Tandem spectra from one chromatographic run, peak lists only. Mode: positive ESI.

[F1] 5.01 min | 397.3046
[96.058:5795],[115.037:8405],[131.982:5669],[136.953:5986],[147.118:5669],[155.073:7198],[183.087:5669],[183.123:10000],[189.163:6621],[197.132:6303],[209.133:5540],[227.181:5732],[278.252:6303],[279.211:6558],[299.196:5477],[337.222:7896],[339.217:9045],[395.285:9554]

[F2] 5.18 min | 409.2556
[95.087:2927],[119.085:2817],[136.075:7427],[147.116:5122],[159.065:2954],[161.127:4714],[173.130:4958],[187.144:4202],[225.048:4229],[234.224:4744],[235.087:3035],[257.188:3713],[257.223:2874],[263.079:3604],[281.090:3767],[307.199:2981],[339.216:5664],[409.260:10000]

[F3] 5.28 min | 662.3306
[121.064:4045],[122.067:458],[162.091:289],[201.104:305],[202.111:614],[203.117:1821],[204.120:510],[218.140:280],[219.118:334],[220.124:1004],[312.159:875],[323.181:451],[324.184:828],[325.185:366],[339.211:593],[341.185:10000],[342.192:2205],[343.195:298]

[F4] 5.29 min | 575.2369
[130.063:403],[147.044:465],[160.076:558],[193.084:478],[220.096:584],[235.120:518],[253.099:398],[259.056:434],[271.090:407],[284.054:447],[312.090:916],[330.093:6738],[331.103:1271],[449.146:562],[450.154:10000],[451.162:3799],[572.041:602],[575.240:1567]

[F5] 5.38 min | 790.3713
[105.071:4897],[121.066:2107],[129.055:629],[147.062:869],[155.070:739],[211.097:698],[215.142:670],[267.115:985],[295.140:677],[387.178:1771],[388.183:677],[399.843:588],[400.135:568],[405.214:629],[409.161:10000],[410.165:1580],[411.175:746],[540.560:561]

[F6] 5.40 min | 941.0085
[129.101:1156],[136.073:219],[181.094:526],[187.107:10000],[188.110:887],[209.090:1005],[214.117:319],[219.113:220],[242.187:337],[298.141:900],[300.154:296],[316.150:562],[329.144:274],[404.144:220],[463.216:217],[499.292:649],[500.293:342],[720.353:259]

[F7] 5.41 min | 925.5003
[129.101:1076],[187.108:10000],[188.112:581],[209.094:997],[228.135:435],[242.183:435],[298.135:1031],[299.137:402],[300.141:418],[316.144:908],[428.243:733],[456.243:435],[499.292:1011],[612.366:801],[706.332:795],[835.373:489],[922.015:851],[923.016:666]

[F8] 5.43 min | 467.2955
[84.083:510],[128.111:587],[130.087:854],[137.077:510],[149.100:489],[171.120:489],[173.097:540],[177.092:901],[180.101:854],[189.122:3298],[193.122:638],[196.063:519],[281.131:850],[293.143:476],[365.263:1067],[389.270:714],[407.282:723],[467.297:10000]

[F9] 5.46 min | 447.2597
[161.097:1130],[161.133:1566],[289.218:1901],[317.131:1490],[318.137:1201],[329.162:3042],[344.188:1261],[345.160:7920],[346.165:7256],[347.168:2432],[359.170:1576],[360.183:3506],[361.190:3318],[362.191:1621],[373.187:4121],[374.198:1805],[389.222:10000],[390.226:3491]

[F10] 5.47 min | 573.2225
[126.093:971],[165.091:622],[185.045:491],[197.125:491],[259.064:486],[283.050:509],[327.207:551],[330.103:562],[337.212:533],[400.209:527],[427.995:598],[431.139:497],[448.139:10000],[449.109:468],[449.148:3220],[451.153:533],[499.317:651],[504.171:521]

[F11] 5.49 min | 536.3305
[86.095:314],[104.107:1554],[124.999:900],[175.152:299],[184.073:10000],[185.079:845],[204.183:328],[339.212:395],[347.298:314],[431.295:317],[476.351:303],[491.319:579],[492.302:314],[533.294:443],[533.344:926],[534.345:745],[534.377:786],[536.338:494]

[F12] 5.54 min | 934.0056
[102.055:654],[129.102:1458],[136.073:329],[181.099:244],[187.066:231],[187.107:10000],[188.112:1043],[209.091:1161],[242.183:399],[268.168:274],[298.139:1278],[316.150:688],[334.175:253],[428.250:480],[481.277:563],[499.279:739],[612.371:523],[849.388:343]

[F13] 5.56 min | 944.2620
[101.070:481],[110.075:539],[129.100:1650],[201.088:567],[201.124:10000],[202.128:1193],[203.129:562],[209.088:724],[213.110:585],[242.185:1349],[258.116:654],[327.203:469],[330.167:990],[354.187:614],[369.178:510],[410.243:660],[499.290:1268],[547.289:602]

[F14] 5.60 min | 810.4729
[164.076:384],[178.084:1301],[189.161:992],[196.096:3481],[199.098:496],[203.175:634],[205.194:1105],[247.172:555],[249.198:388],[261.188:721],[354.118:10000],[355.122:1318],[372.134:3027],[373.140:746],[393.264:513],[523.019:767],[622.037:613],[810.477:2986]

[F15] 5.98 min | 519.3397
[100.078:522],[103.038:403],[121.103:286],[141.066:10000],[142.068:997],[370.308:471],[413.238:905],[414.250:337],[417.308:1729],[418.318:857],[431.253:978],[432.246:324],[449.260:427],[459.313:590],[504.420:319],[517.348:1207],[517.383:619],[519.344:6416]

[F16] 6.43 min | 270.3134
[91.055:655],[95.053:562],[131.082:503],[158.188:3164],[270.313:10000]

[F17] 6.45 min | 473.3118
[107.082:745],[121.102:872],[135.118:865],[137.045:10000],[161.129:737],[163.148:775],[173.131:992],[177.165:2471],[178.047:2032],[187.119:629],[187.149:854],[189.161:1026],[196.061:4062],[201.165:828],[215.184:742],[219.138:1516],[233.157:1153],[473.316:1014]

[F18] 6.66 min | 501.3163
[133.103:733],[149.093:807],[149.131:807],[204.094:720],[213.162:671],[282.113:997],[298.102:825],[300.123:1078],[333.227:671],[378.236:764],[406.239:8140],[407.246:2358],[424.248:10000],[425.250:3848],[466.248:782],[484.268:1663],[486.398:665],[499.344:1515]

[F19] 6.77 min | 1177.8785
[339.268:593],[357.278:10000],[358.282:2534],[359.284:288],[375.289:1659],[376.293:395],[767.581:204],[785.592:900],[786.596:465]

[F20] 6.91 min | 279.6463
[104.107:3877],[112.992:1981],[118.921:1263],[124.999:1967],[131.002:1438],[136.932:2510],[154.941:1724],[162.945:1975],[163.011:859],[166.061:1116],[172.949:1648],[180.956:1686],[184.074:10000],[190.962:1317],[192.957:1143],[198.968:1565],[216.978:2456],[228.979:1954]

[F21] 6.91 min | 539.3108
[86.095:262],[104.106:3232],[123.115:260],[146.982:1986],[184.073:1158],[240.100:614],[258.041:255],[337.202:642],[337.271:2085],[439.225:627],[455.188:392],[473.196:752],[474.189:249],[483.249:10000],[484.251:782],[502.256:523],[502.331:1196],[539.308:278]

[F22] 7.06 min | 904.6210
[184.072:258],[216.065:589],[282.278:820],[313.272:10000],[314.280:1697],[315.281:307],[393.241:1082],[394.243:373],[397.310:848],[398.310:485],[415.323:644],[416.321:359],[436.281:2456],[437.284:342],[454.292:8452],[455.293:1887]

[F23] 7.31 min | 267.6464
[93.073:1483],[104.108:5771],[112.991:3899],[118.920:1539],[124.999:2783],[131.003:2769],[136.931:4470],[154.944:1646],[162.948:3284],[172.953:3015],[180.957:1504],[184.071:10000],[190.963:4202],[198.969:3191],[210.969:967],[216.980:3567],[228.980:2515],[258.043:1080]

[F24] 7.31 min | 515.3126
[86.096:295],[104.107:3652],[146.981:2264],[180.955:301],[184.073:873],[198.968:344],[216.977:293],[240.099:278],[313.274:2847],[314.276:275],[334.961:263],[437.197:293],[449.196:278],[459.249:10000],[460.251:433],[478.330:1009],[479.331:291],[486.413:396]

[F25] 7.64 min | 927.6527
[317.179:2422],[318.182:514],[332.141:299],[335.189:10000],[336.192:1809],[337.197:203],[353.200:5688],[354.204:837],[358.205:307],[371.211:908],[595.403:2959],[596.407:1073],[597.411:284],[613.413:1425],[614.418:574],[631.423:1099],[632.428:341]

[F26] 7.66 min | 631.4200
[317.180:2500],[318.181:537],[333.148:201],[335.189:10000],[336.193:2046],[337.195:358],[353.200:4067],[354.205:550],[358.206:245],[595.405:244]

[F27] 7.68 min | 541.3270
[86.098:207],[104.106:2964],[146.981:1367],[184.072:621],[339.218:222],[339.290:1868],[441.240:235],[475.213:569],[485.264:10000],[486.267:713],[504.345:614]

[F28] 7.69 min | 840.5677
[104.107:2411],[146.981:359],[339.290:217],[485.263:8359],[486.268:1965],[487.270:264],[544.336:10000],[545.340:2974],[546.348:439]

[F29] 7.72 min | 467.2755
[95.087:790],[98.983:865],[149.096:10000],[150.102:1781],[155.009:3359],[174.103:646],[175.108:1499],[184.071:988],[189.127:8389],[190.130:1339],[196.060:580],[203.144:1587],[204.147:555],[313.273:3442],[314.282:480],[327.290:3848],[328.292:1521],[411.369:624]

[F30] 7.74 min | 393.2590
[109.104:361],[148.042:452],[161.132:662],[166.049:484],[333.148:464],[393.261:10000]

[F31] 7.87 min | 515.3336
[109.103:354],[170.160:270],[214.927:306],[222.071:302],[255.114:260],[321.210:370],[324.170:277],[324.198:248],[373.311:299],[377.195:283],[479.307:550],[497.322:3381],[498.328:1036],[499.335:646],[513.324:476],[513.367:409],[515.329:10000]

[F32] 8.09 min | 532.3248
[93.069:399],[95.086:308],[121.099:347],[135.115:681],[148.040:370],[154.047:396],[176.992:509],[195.003:1256],[242.119:1004],[260.127:623],[261.131:272],[326.253:294],[339.289:929],[354.242:3296],[355.245:744],[372.253:10000],[373.254:2708],[374.260:812]

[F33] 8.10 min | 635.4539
[134.060:1504],[152.070:1672],[243.089:760],[259.056:479],[259.121:765],[261.102:692],[317.211:510],[319.185:394],[321.240:742],[334.147:544],[337.204:7207],[338.209:1354],[339.190:876],[355.214:10000],[356.114:374],[356.216:1449],[378.229:374],[593.237:423]

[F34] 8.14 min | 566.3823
[165.091:10000],[166.094:1240],[177.089:428],[179.107:202],[191.109:451],[205.124:698],[426.344:316],[427.357:1073],[428.363:596]

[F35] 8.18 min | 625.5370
[147.116:311],[259.243:654],[277.252:493],[295.263:1266],[296.266:319],[317.209:687],[331.953:339],[393.970:486],[413.976:447],[455.986:417],[475.993:551],[477.992:723],[540.006:1920],[541.009:903],[558.017:576],[622.029:10000],[623.032:6987],[624.034:1174]

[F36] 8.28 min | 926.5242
[203.138:2134],[242.152:1478],[274.086:3015],[341.216:1378],[343.142:2920],[371.139:10000],[372.144:2311],[456.228:2739],[484.223:9990],[485.225:3137],[486.221:1453],[597.304:7285],[598.307:1829],[599.316:1478],[668.348:2469],[669.350:1765],[739.376:2793],[740.379:1460]

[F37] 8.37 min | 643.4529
[317.207:10000],[318.213:1792],[319.222:451],[320.256:481],[337.198:272],[349.234:1364],[350.238:386],[561.397:412]

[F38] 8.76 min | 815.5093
[184.072:147],[229.041:63],[247.161:75],[248.209:57],[293.242:71],[319.230:92],[353.203:58],[361.271:106],[417.253:67],[421.281:58],[476.203:84],[477.308:55],[481.259:110],[490.329:400],[517.289:137],[518.288:78],[524.362:79],[815.513:10000]

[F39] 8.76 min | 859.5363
[104.110:166],[153.061:69],[184.075:146],[211.093:71],[253.114:67],[292.234:69],[341.304:129],[361.269:175],[362.298:82],[388.186:70],[474.182:89],[499.325:89],[506.365:76],[523.340:187],[546.329:74],[547.354:86],[671.189:68],[859.540:10000]

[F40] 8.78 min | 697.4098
[95.084:59],[183.102:57],[249.211:58],[309.162:70],[311.162:65],[351.249:236],[352.260:83],[353.193:61],[361.270:136],[365.210:75],[367.218:186],[391.243:124],[427.233:106],[611.299:70],[639.407:295],[640.435:58],[694.440:80],[697.414:10000]

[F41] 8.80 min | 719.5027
[291.230:223],[331.222:349],[351.250:3015],[352.254:629],[353.262:374],[391.245:10000],[392.249:2383],[393.251:325]

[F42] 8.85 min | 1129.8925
[149.132:274],[163.148:238],[169.122:235],[177.164:274],[191.179:217],[195.138:347],[209.153:280],[223.169:290],[245.226:277],[249.184:291],[263.200:286],[323.273:447],[341.284:1400],[342.286:359],[359.294:10000],[360.297:2422],[361.300:280]

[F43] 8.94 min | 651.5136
[323.255:1196],[324.259:217],[336.177:331],[337.271:710],[351.250:10000],[352.254:1957],[353.257:230]

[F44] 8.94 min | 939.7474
[339.221:2145],[340.223:290],[357.231:4875],[358.234:886],[375.242:773],[639.486:10000],[640.490:3892],[641.492:767]

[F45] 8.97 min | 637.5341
[321.210:293],[323.255:4502],[324.258:875],[337.271:10000],[338.274:2290],[339.220:1214],[339.277:244],[357.231:1511],[358.234:208],[375.240:205]

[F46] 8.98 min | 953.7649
[336.176:1295],[337.176:306],[339.221:3210],[340.226:722],[357.231:8213],[358.234:1337],[359.235:214],[375.243:1367],[376.248:242],[380.247:307],[618.429:358],[639.488:10000],[640.491:3699],[641.492:726],[653.503:8335],[654.506:3186],[655.453:273],[655.509:727]

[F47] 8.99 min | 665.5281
[337.272:3215],[338.276:670],[345.175:565],[346.179:258],[347.171:487],[349.173:342],[351.250:10000],[352.253:1873],[355.194:251],[357.228:267],[369.208:237]

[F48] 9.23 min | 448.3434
[120.080:4514],[121.080:285],[149.058:409],[149.097:311],[150.067:607],[151.076:10000],[152.079:916],[163.073:260],[165.091:951],[166.088:2460],[177.091:892],[189.102:285],[191.106:3525],[192.110:521],[203.106:332],[205.122:1323],[412.331:392],[430.347:815]

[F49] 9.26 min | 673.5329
[121.100:227],[188.117:576],[190.129:294],[197.118:308],[321.241:1162],[337.235:295],[337.272:1603],[338.273:459],[339.271:227],[355.212:262],[356.241:247],[357.276:276],[359.255:10000],[360.259:1401],[361.268:291],[363.284:981],[375.249:239],[622.028:259]

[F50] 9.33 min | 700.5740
[190.130:1151],[199.136:647],[360.279:3818],[360.781:1715],[361.281:466],[363.286:10000],[364.289:691]

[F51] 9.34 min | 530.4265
[98.974:665],[160.121:363],[169.126:776],[172.118:466],[181.125:2554],[190.129:10000],[199.135:2522],[303.200:593],[321.211:2942],[322.217:496],[323.220:341],[339.223:520],[351.274:403],[360.276:3569],[360.784:1292],[361.244:367],[361.285:608],[379.253:845]

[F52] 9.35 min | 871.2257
[190.130:776],[199.136:262],[358.262:208],[360.279:10000],[360.780:4509],[361.282:1320],[361.782:319],[362.276:219],[380.792:202],[530.429:675],[530.932:503]

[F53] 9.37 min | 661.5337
[321.239:10000],[322.243:1923],[355.214:286],[363.287:1525],[364.291:352]

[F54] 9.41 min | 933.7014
[337.204:903],[355.215:2891],[356.217:544],[373.225:638],[635.455:10000],[636.458:3679],[637.461:800]

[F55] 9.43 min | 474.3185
[132.043:587],[134.060:751],[135.030:205],[153.042:505],[160.039:2438],[161.042:243],[178.050:6411],[179.053:723],[196.060:10000],[197.064:988],[355.216:430]

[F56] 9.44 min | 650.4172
[215.059:1360],[271.082:1082],[273.079:637],[299.112:690],[309.113:717],[321.241:2015],[332.145:841],[334.161:1096],[350.157:2271],[351.171:913],[352.176:1030],[353.177:1599],[355.177:1115],[369.191:837],[370.190:1349],[371.187:10000],[372.191:1997],[373.189:2286]

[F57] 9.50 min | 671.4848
[125.021:292],[321.240:1813],[322.242:347],[373.235:10000],[374.239:2194],[375.242:275]

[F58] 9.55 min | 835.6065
[321.264:225],[373.234:1882],[374.238:456],[484.354:1455],[485.361:10000],[486.363:3015],[487.365:542]

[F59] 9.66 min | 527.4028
[95.085:230],[98.975:1523],[116.986:328],[123.116:240],[168.116:272],[177.122:308],[189.122:10000],[190.124:351],[192.125:208],[198.128:5078],[199.132:235],[321.274:236],[335.225:512],[358.264:4524],[358.766:2098],[359.265:610],[377.237:3047],[378.239:689]

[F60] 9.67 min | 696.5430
[189.122:2561],[198.127:2483],[358.263:10000],[358.765:4680],[359.266:1315],[359.767:267],[361.271:8950],[362.275:842],[377.237:829]

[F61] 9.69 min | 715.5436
[321.278:209],[361.271:6333],[362.274:1425],[366.261:203],[377.266:10000],[378.269:2256],[379.272:294],[395.209:273]

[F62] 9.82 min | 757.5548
[184.074:1680],[189.120:293],[215.181:301],[369.193:381],[375.247:1287],[376.254:318],[377.266:7388],[378.268:1791],[379.253:390],[399.250:2629],[400.255:2340],[401.209:370],[401.262:1284],[403.282:10000],[404.285:2529],[405.287:385],[419.219:295],[458.271:270]

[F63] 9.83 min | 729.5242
[373.236:326],[375.251:3650],[376.254:1154],[377.265:10000],[378.270:1735]

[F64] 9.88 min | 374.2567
[95.085:684],[109.103:682],[119.087:403],[131.001:2842],[132.005:322],[135.116:406],[149.012:1938],[161.132:360],[167.022:576],[175.146:471],[223.050:470],[263.239:787],[319.193:5415],[320.193:527],[337.204:10000],[338.208:1698],[339.204:641],[355.214:629]

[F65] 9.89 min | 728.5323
[131.001:279],[149.011:317],[197.119:2371],[206.124:331],[243.144:709],[263.237:475],[319.194:841],[337.205:2029],[337.274:476],[338.209:356],[374.258:6938],[374.760:3494],[375.261:1091],[375.761:223],[376.253:219],[377.266:10000],[378.269:887],[393.233:533]

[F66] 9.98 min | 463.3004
[137.053:584],[137.095:521],[149.095:1091],[151.075:2045],[164.082:1177],[165.091:10000],[166.094:1119],[177.088:947],[178.098:385],[203.111:560],[205.123:1693],[217.116:532],[403.283:2856],[404.286:931],[405.285:626],[426.348:1097],[444.366:640],[463.302:9136]

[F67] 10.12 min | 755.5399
[375.250:10000],[376.251:2473],[377.257:322],[399.248:210],[403.282:4370],[404.284:1144],[407.278:244]

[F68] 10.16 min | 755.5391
[375.250:10000],[376.254:2524],[377.256:276],[403.282:4238],[404.284:1128],[592.436:300]

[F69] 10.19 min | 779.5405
[125.021:205],[184.072:215],[343.261:367],[399.250:8076],[400.252:2214],[401.263:1826],[403.282:10000],[404.288:449],[479.273:205]

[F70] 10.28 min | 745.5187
[125.021:298],[375.250:10000],[376.254:2742],[377.255:258],[393.260:2195],[394.264:512]

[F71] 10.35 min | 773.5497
[333.240:296],[393.260:10000],[394.264:2206],[395.269:253],[401.266:2155],[402.269:516],[403.281:4961],[404.286:1322],[405.291:221]

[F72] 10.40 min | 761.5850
[319.263:210],[375.249:508],[376.251:309],[379.281:10000],[380.285:2260],[381.288:282],[393.260:2250],[394.263:463],[401.264:515],[402.269:485],[403.281:1323],[404.283:418],[405.296:5376],[406.300:1461],[407.303:244]

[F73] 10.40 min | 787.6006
[401.265:466],[402.268:482],[403.281:1515],[404.282:457],[405.296:10000],[406.301:2539],[407.302:410],[433.294:327]

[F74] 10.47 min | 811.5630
[373.232:289],[401.266:2352],[402.268:563],[433.291:10000],[434.295:2654],[435.297:401]

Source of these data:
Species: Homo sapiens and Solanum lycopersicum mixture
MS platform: maXis
This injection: serum percent: 0; extract: 70/30 methanol/water, SPE Oasis HLB; material: mixture of human serum (NIST SRM 1950), human fecal extracts and tomato seedling extract
Title: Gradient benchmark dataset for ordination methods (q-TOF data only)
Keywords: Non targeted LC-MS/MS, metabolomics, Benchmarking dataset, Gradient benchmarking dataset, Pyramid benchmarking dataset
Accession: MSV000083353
